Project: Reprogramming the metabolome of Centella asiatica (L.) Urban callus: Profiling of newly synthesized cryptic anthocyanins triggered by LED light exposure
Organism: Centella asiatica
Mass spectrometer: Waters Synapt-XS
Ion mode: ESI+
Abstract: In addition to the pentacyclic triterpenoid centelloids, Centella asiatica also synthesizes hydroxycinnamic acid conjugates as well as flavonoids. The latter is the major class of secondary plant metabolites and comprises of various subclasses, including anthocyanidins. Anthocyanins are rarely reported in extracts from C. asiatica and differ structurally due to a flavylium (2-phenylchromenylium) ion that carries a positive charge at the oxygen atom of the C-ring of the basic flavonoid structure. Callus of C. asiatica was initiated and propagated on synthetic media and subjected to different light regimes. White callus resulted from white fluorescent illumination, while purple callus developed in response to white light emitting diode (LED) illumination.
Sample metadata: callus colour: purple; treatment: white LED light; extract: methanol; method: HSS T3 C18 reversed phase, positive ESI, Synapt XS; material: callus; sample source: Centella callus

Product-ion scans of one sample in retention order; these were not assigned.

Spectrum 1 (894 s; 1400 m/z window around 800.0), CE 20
         m/z    Abundance
-------------------------
    124.1027         1000

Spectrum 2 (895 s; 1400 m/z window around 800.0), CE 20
         m/z    Abundance
-------------------------
    124.1022         1000

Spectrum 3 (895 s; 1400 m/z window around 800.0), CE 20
         m/z    Abundance
-------------------------
    124.0979         1000

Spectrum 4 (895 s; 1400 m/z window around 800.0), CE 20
         m/z    Abundance
-------------------------
    124.0986         1000

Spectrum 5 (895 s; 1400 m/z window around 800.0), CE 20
         m/z    Abundance
-------------------------
    124.0971         1000

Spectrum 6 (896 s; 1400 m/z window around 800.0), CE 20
         m/z    Abundance
-------------------------
    124.0945         1000
    124.1012          558

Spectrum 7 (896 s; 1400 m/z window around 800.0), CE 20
         m/z    Abundance
-------------------------
    124.0876          457
    124.0985         1000

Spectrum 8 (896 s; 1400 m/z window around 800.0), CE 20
         m/z    Abundance
-------------------------
    124.0979         1000

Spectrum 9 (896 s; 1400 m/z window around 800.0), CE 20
         m/z    Abundance
-------------------------
    124.0951         1000

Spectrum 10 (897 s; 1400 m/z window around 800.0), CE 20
         m/z    Abundance
-------------------------
    124.0951          738
    124.1015         1000

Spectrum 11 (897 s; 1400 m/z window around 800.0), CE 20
         m/z    Abundance
-------------------------
    124.0983         1000

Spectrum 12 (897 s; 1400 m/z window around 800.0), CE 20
         m/z    Abundance
-------------------------
    124.0992         1000
